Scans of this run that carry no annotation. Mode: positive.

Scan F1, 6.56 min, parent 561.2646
strong (>30%): 561.263 548.332 133.084
medium (5-30%): 547.328 448.000 441.262 415.173 223.073 171.123 131.068
weak (<5%): 482.266 432.012 387.073 157.087 89.065

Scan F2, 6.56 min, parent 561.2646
strong (>30%): 561.266
medium (5-30%): 522.157 481.314 442.321 441.323 434.760 357.864 332.075 330.177 235.138 177.114 89.058 87.044 64.976
weak (<5%): 488.273 443.427 440.856

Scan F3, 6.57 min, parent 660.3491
strong (>30%): 660.350
weak (<5%): 625.453 614.334 506.221 435.314 272.115 179.062 112.048

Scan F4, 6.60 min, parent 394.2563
strong (>30%): 394.255 305.261 304.260 167.996
medium (5-30%): 378.777 330.212 307.116 304.855 301.083 287.146 212.165 177.128 134.090 95.086
weak (<5%): 354.152 304.690

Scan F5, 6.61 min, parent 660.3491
strong (>30%): 660.350
medium (5-30%): 81.033
weak (<5%): 591.962 502.444 415.299 315.187

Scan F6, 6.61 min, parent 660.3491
strong (>30%): 660.348
medium (5-30%): 642.335 481.115 271.113 124.046
weak (<5%): 644.342 543.287 538.253 484.250 467.244 464.298 405.188 272.119 182.045 102.121

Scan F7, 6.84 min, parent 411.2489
strong (>30%): 395.108 353.167 344.225 217.086 173.019 98.095 71.086
medium (5-30%): 397.153 367.173

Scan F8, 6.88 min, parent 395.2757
strong (>30%): 159.113 144.138 120.088 119.083 57.070
medium (5-30%): 281.125 95.049 91.053 89.061

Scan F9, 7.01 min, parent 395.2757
strong (>30%): 395.276
medium (5-30%): 377.169 336.149 221.191 136.046 101.094 97.102 89.061
weak (<5%): 305.270 267.088

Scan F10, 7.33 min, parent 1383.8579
strong (>30%): 1383.856
weak (<5%): 1353.690 1271.776 1196.853 944.428 878.505 841.672 841.506 803.442 793.453 661.412 542.269 528.334 500.365 453.281 374.166 123.053

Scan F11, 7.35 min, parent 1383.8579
strong (>30%): 1383.855
weak (<5%): 1349.826 1348.436 1313.121 1236.486 1201.582 879.492 841.525 681.002

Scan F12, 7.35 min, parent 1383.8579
strong (>30%): 1383.857
medium (5-30%): 1138.766
weak (<5%): 1382.019 1379.145 1029.617 878.500 856.800 708.833 679.298 665.404 601.936 555.292 181.105

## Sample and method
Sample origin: Tolypocladium inflatum
Instrument: 6545 Q-TOF LC/MS
Study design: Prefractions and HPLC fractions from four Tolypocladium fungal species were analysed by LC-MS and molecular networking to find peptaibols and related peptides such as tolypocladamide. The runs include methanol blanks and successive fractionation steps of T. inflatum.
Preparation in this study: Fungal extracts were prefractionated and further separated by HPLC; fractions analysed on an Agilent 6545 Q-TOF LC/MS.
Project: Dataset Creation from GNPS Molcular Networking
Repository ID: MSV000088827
